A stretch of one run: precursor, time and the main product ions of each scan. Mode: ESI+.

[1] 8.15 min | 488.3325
89.0611	33
90.0628	20
102.0664	24
111.1141	11
131.0466	11
133.0866	49
170.9647	12
177.1081	12
199.1259	19
210.1144	10
221.1384	27
233.1105	22
243.1667	13
261.1269	11
351.1985	12
445.0007	13
477.4396	13
488.3318	999

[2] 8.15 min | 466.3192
111.0791	17
133.0870	70
145.1034	25
155.0998	23
175.0962	19
180.1409	18
195.1340	17
221.1086	30
310.3444	18
312.9721	19
329.1845	29
375.1942	19
424.8599	15
425.2440	14
462.7949	21
464.2423	18
464.3459	20
466.3207	999

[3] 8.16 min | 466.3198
85.0992	24
89.0594	25
133.0871	65
155.0979	22
166.0851	35
177.1087	38
197.1644	42
210.1214	25
283.1681	24
328.1569	24
331.2798	30
346.2101	19
421.2141	22
466.3198	999

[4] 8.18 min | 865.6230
133.0937	10
144.0726	14
184.0732	12
185.1186	12
219.0804	10
243.1585	12
247.9038	11
304.3090	10
416.1133	13
423.0312	12
551.3189	11
552.4145	11
782.5039	12
803.5298	11
862.9882	20
863.6048	17
864.0389	10
865.6221	999

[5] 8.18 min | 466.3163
85.1072	41
89.0573	67
133.0835	30
177.1024	23
195.1177	29
210.1116	28
211.1834	33
232.1348	39
253.1428	28
254.1396	48
259.0428	37
269.8669	29
275.2826	23
288.1577	41
302.8017	25
340.2161	70
431.8814	41
466.3217	999

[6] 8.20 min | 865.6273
134.0909	13
199.9154	12
230.9652	10
399.2584	11
409.2671	11
485.0416	10
495.3031	16
531.6887	14
605.4583	12
630.0560	13
639.4637	17
675.3306	11
708.4437	15
853.4119	10
861.6905	13
862.6867	11
863.5609	17
865.6257	999

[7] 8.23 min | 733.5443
87.0407	9
117.0910	7
137.1048	12
169.1214	8
184.0721	9
289.1429	7
301.1660	9
303.1348	12
451.3717	22
451.5524	10
608.6169	8
722.6957	8
729.5931	8
730.4476	12
730.4843	11
730.5788	19
731.4869	8
733.5444	999

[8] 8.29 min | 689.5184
155.0708	11
184.0758	13
221.1356	11
267.1143	11
268.1304	10
285.8134	11
357.2815	12
385.0521	10
387.0104	15
442.7729	14
542.7159	11
561.1503	10
685.4556	12
685.9497	15
686.4493	17
687.4398	11
687.4914	20
689.5152	999

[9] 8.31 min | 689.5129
180.9107	16
190.8679	16
190.9095	18
247.1273	16
263.1358	34
288.1635	19
321.1701	18
351.1362	23
382.8061	33
463.2617	18
481.2525	20
518.9951	18
519.9777	21
556.6801	18
624.9634	17
669.4968	17
674.1096	25
689.5194	999

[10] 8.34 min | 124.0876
123.0904	167
124.0866	999

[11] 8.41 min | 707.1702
192.0773	88
225.0454	79
227.0464	67
275.2720	54
283.0294	85
287.0082	49
302.8295	74
343.1782	61
357.0780	58
373.0988	67
395.0381	54
401.7827	58
430.0932	72
446.1268	74
659.0677	70
704.4350	56
705.5631	54
707.1631	999

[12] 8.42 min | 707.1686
121.0637	23
190.1365	23
223.0515	23
297.0807	36
299.0650	26
300.0682	26
356.0701	31
357.0667	23
361.0344	26
371.0975	77
372.1002	49
373.0994	120
384.9865	24
447.1230	27
519.3449	24
550.9170	31
705.4729	32
707.1669	999

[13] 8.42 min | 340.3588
79.0566	52
80.9501	36
97.1018	45
107.0844	33
111.0796	40
128.1429	70
149.1299	50
162.9057	42
178.1604	35
291.0642	28
321.3146	28
338.3348	104
340.3606	999

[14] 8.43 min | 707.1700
182.9773	40
198.0426	43
199.1262	40
227.0559	51
245.1287	44
281.0448	50
283.0488	44
284.0428	40
286.9819	43
287.0054	43
297.0861	38
356.0661	43
371.1028	40
435.0416	38
447.1261	65
512.9366	40
703.5164	43
707.1692	999

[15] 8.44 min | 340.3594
95.0856	67
97.1032	65
137.1369	53
189.1325	57
253.1518	39
321.3132	49
322.3188	36
335.0390	43
338.3401	99
340.3582	999

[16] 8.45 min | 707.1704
139.8922	80
147.0476	47
207.0298	47
208.0951	68
226.0460	51
283.0477	51
283.1235	53
285.0139	55
297.0676	51
299.0596	49
321.8959	70
322.2132	53
334.8880	51
373.1013	53
414.3202	59
447.1159	68
522.1337	49
707.1700	999

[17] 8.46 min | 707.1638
115.0892	63
192.9195	58
216.9261	80
223.0620	63
224.0648	65
225.0640	58
357.0831	155
359.0261	60
360.0270	60
373.1041	103
393.3610	70
431.0979	83
468.9852	58
566.8784	65
691.0111	60
700.2278	73
704.5400	158
707.1735	999

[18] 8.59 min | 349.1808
211.0007	53
239.1144	45
274.0941	38
349.1844	999

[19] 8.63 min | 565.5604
171.0586	61
176.1370	70
227.1342	61
281.2918	64
282.2746	201
300.3163	91
309.3236	107
310.3105	286
327.3333	128
389.2570	67
394.1768	76
395.9507	82
425.2444	70
438.7908	73
458.8110	97
562.5521	73
563.2990	73
565.5682	999

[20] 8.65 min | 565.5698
87.0440	73
157.1256	76
184.8907	124
191.0253	114
225.0710	76
281.2887	73
282.2796	583
284.9341	79
299.3061	203
300.3054	108
310.3052	549
311.3150	114
311.7117	86
327.3348	257
343.2703	79
526.0275	76
527.0527	76
565.5630	999

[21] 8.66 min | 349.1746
139.9909	481
184.8871	370
280.0235	592
293.3358	389
347.1771	999

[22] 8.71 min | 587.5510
80.9478	63
140.0788	69
184.8847	134
197.0426	92
279.1625	83
279.8206	75
281.1349	81
283.1494	83
296.0904	119
387.7882	86
417.9628	78
424.3695	104
524.5538	89
550.8954	66
585.0604	69
585.3646	83
585.7316	72
587.5513	999

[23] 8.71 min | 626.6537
82.9445	82
101.0606	72
115.0697	72
125.0809	77
182.0125	97
186.9603	85
190.9036	233
191.9044	179
230.9366	79
264.9371	108
290.8239	92
310.9255	97
352.9656	79
413.9730	125
478.9968	110
542.0090	110
623.0360	999
624.0388	366

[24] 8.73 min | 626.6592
190.9001	322
246.9170	53
248.9290	82
293.0475	51
312.9367	89
344.3349	48
350.9734	77
351.9668	104
456.9820	51
475.9857	49
477.9928	143
478.9999	75
541.0023	225
558.0189	51
622.0171	55
623.0344	999
624.0443	307
624.9314	49

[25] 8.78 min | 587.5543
80.9492	77
162.9032	37
190.8981	39
227.0939	46
244.2182	50
249.1093	41
267.1173	57
289.8722	61
328.7693	37
349.9566	48
393.3605	45
418.7695	37
420.8979	41
475.2024	70
507.4419	43
585.4682	50
585.8127	41
587.5513	999

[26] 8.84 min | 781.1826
132.9859	66
183.0757	58
225.0641	56
284.1891	64
300.0712	98
301.1565	85
304.0335	61
371.0986	109
372.1007	135
400.7357	58
408.0388	125
449.1284	64
471.3282	82
604.5853	61
656.9647	61
694.3162	90
742.1943	58
781.1884	999

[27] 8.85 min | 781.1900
169.0505	51
239.0885	39
242.0067	42
261.1249	39
268.0012	51
300.0614	47
354.1685	47
355.0673	48
371.1020	62
373.0914	70
399.4170	44
444.7062	45
457.1810	56
505.1008	62
567.6785	40
689.0355	39
743.2003	51
781.1884	999

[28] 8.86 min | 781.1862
117.9965	43
166.0995	44
225.0378	37
226.0428	33
252.1021	39
287.0084	39
292.9859	43
355.0753	72
357.0662	134
360.0196	36
361.0194	56
371.1122	77
372.1038	66
373.1026	61
449.1096	36
450.7369	34
702.7766	43
781.1852	999

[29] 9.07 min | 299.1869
104.0084	514
124.0884	999
185.8903	970
216.1481	713
252.0474	713
257.9852	628
258.8796	485
273.0482	656
281.1367	771

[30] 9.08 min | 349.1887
89.0592	348
181.0853	303
205.8691	318
210.1948	515
211.0172	333
251.1202	272
261.1290	242
270.1447	378
291.1117	333
333.2445	257
347.1486	530
347.1812	999

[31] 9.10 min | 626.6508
90.9725	70
190.8995	255
226.9893	62
245.9322	173
246.9320	72
271.9366	58
275.8713	70
290.8265	78
292.9518	60
331.9534	60
332.9357	68
350.9484	60
393.9850	62
541.0129	58
606.5981	62
622.0378	74
623.0325	999
624.0287	446

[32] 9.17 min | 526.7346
125.0343	48
185.8819	50
189.0380	61
190.9021	999
191.8996	54
201.0361	45
201.0766	61
205.0308	59
208.9088	236
209.9093	84
230.9916	48
253.2079	66
327.2728	52
339.1343	52
395.2563	45
467.3704	57
523.4753	54
524.6066	106

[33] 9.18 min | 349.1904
107.0857	460
133.0898	365
162.0142	476
177.0959	301
181.9486	317
245.0731	269
275.9633	349
305.1188	380
307.0296	349
347.1655	999

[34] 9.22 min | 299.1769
133.0856	714
134.0815	678
149.0837	714
227.0422	785
244.1102	607
252.2109	750
254.1278	999
283.1701	821

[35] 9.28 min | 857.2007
193.0893	56
208.9209	79
284.0330	52
349.8907	49
361.0207	56
369.0140	74
376.0805	88
419.3347	54
486.2320	58
520.7361	65
524.8284	56
541.6588	56
632.3856	72
687.3853	54
745.0661	67
855.2059	999
855.2996	56
857.2096	781

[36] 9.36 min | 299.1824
90.9753	36
123.0806	64
127.0784	50
147.1100	48
178.1122	77
253.1620	64
283.1719	61
297.1501	86
299.1803	999

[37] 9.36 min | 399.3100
115.9652	65
117.9604	74
133.0385	74
135.1255	68
169.0569	84
190.8981	115
192.1481	59
221.1262	59
302.8378	71
397.2423	90
397.2922	168
399.3144	999

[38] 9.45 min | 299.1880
89.0551	67
91.0580	67
129.9889	56
132.9887	78
165.9296	59
184.8927	45
195.1317	84
254.1873	62
255.1367	70
283.1595	48
297.2634	53
299.1849	999

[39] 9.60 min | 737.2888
124.9340	74
221.1107	56
236.1299	56
246.0880	69
275.1039	61
353.8882	102
363.1321	66
407.7474	74
457.2556	112
496.8256	56
552.2505	76
568.0229	58
569.3062	84
569.3812	999
569.4493	58
570.3804	302
571.3832	170
735.5004	56

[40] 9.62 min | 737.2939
137.0565	55
159.0041	54
289.0980	37
293.2090	75
311.1741	41
368.7484	55
379.2127	39
398.9614	55
429.0416	41
450.8306	49
457.2594	112
486.9755	47
488.7654	39
568.1504	47
569.2732	49
569.3794	999
570.3837	334
571.3907	103

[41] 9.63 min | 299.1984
90.9776	301
97.0776	528
132.9891	415
159.1039	377
173.1321	433
184.8872	320
194.9738	396
197.0885	377
229.9757	339
231.0630	320
232.0643	415
238.8723	452
241.1279	339
253.1995	301
297.2260	999

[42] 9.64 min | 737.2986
178.8983	79
193.1414	64
239.1271	67
242.8908	85
262.9494	94
300.8594	94
361.1602	76
376.8273	91
378.1450	88
398.9304	67
457.2567	130
520.9843	61
569.3815	999
570.3390	103
570.3911	215
587.4081	67
688.7049	91
689.0417	64

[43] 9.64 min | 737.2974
190.9020	64
234.0779	57
328.7798	50
344.1283	57
383.1846	55
383.2608	55
399.0292	64
441.8235	52
457.1984	57
457.2249	62
508.1763	48
569.3841	999
569.9341	102
570.3851	360
570.4468	64
570.7519	67
682.4609	95
735.6536	50

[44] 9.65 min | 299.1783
124.0764	41
157.9915	43
167.9649	48
177.1074	75
186.1028	46
187.0700	48
216.1448	48
231.0136	51
253.1528	70
297.1734	39
299.1822	999

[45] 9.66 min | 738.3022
99.0758	74
165.0706	71
173.0799	115
226.0575	98
261.1262	74
360.9930	67
400.9847	91
405.9937	74
436.7188	78
437.9537	74
447.2245	67
451.0282	98
457.2532	122
569.3810	999
570.3984	283
588.3181	91
688.9114	74
736.5057	95

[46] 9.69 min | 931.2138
158.9874	74
173.0677	84
202.0102	105
239.0107	81
259.1220	111
267.0029	108
341.7794	108
425.1940	108
434.7913	71
581.6128	78
594.9237	122
600.8040	105
623.4053	74
714.8146	74
762.7766	95
929.2335	999
929.5270	95
931.2147	469

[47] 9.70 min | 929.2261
173.0753	138
223.0606	215
226.0574	146
283.0192	118
297.0836	195
299.0555	134
300.0657	231
300.0922	150
331.0122	122
355.0805	134
359.0239	130
371.1002	435
431.0887	134
446.1200	199
521.1351	158
599.0291	118
926.2889	199
929.2216	999

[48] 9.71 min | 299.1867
143.1057	72
154.0855	98
162.9997	65
173.0802	69
184.8891	72
185.8943	72
211.1232	65
215.0077	72
216.1580	101
230.1027	101
243.1354	85
253.1842	62
283.1864	101
297.2072	62
299.1834	999

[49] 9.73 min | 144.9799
117.9514	43
121.9649	999
131.9602	300
144.9821	190

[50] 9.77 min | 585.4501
80.9472	129
82.9455	38
149.0161	31
189.0584	31
190.9035	34
191.0745	36
207.1021	64
210.9160	33
266.9645	33
301.1980	41
357.2129	56
382.9220	33
414.9761	41
417.8998	36
435.3583	31
562.3615	32
582.9927	38
585.4510	999

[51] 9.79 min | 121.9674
121.1047	191
121.9417	168
121.9660	999
122.0707	389
122.0937	328

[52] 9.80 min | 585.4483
80.9472	45
101.0766	23
108.0863	19
133.0835	20
179.0694	23
190.9023	43
192.0345	23
208.9165	32
247.1362	24
248.8643	34
250.8515	23
415.0115	23
416.7721	20
529.3959	22
547.9925	21
565.4024	25
569.0392	20
585.4512	999

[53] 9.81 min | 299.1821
90.9733	42
132.9891	54
133.0840	76
213.1091	74
252.8557	39
253.1853	121
259.1043	42
297.2381	39
299.1830	999

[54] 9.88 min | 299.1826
90.9777	79
129.9842	84
135.0020	47
147.1187	62
159.1020	45
163.0037	64
184.8898	99
215.8910	40
222.8648	45
266.1257	79
283.1759	87
294.2805	47
299.1793	999

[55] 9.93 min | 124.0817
83.0566	999
107.0596	448
122.0233	612

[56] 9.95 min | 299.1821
80.9497	34
90.9777	36
111.0802	38
127.0745	47
129.9868	74
162.0502	38
164.9784	58
195.0253	38
220.8632	50
224.0419	45
233.0243	61
240.1599	29
253.1804	103
282.1627	52
297.1470	34
299.1838	999

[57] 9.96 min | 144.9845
74.9368	15
115.9634	12
116.9462	13
117.9565	13
121.9663	999
122.9754	31
123.9631	69
129.9560	15
131.8903	12
131.9631	118
144.9823	209

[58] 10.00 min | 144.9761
98.0976	38
121.9668	999
123.9652	127
124.9720	65
131.9603	109

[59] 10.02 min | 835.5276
122.9939	119
158.9684	108
171.0690	108
173.0782	999
174.0823	149
175.1205	68
265.1456	71
387.0582	88
407.0483	75
422.8816	81
495.8658	71
548.5706	119
656.9684	78
670.3237	71
685.4619	135
725.9703	81
793.2192	75
832.8810	88

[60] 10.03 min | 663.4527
251.0491	87
293.1349	36
327.0733	137
328.0776	46
383.1406	88
439.2048	298
440.2124	38
495.2656	302
496.2674	181
551.3288	271
552.2919	40
552.3341	118
553.3302	38
607.3924	295
608.3932	96
609.3862	36
660.5892	41
663.4577	999
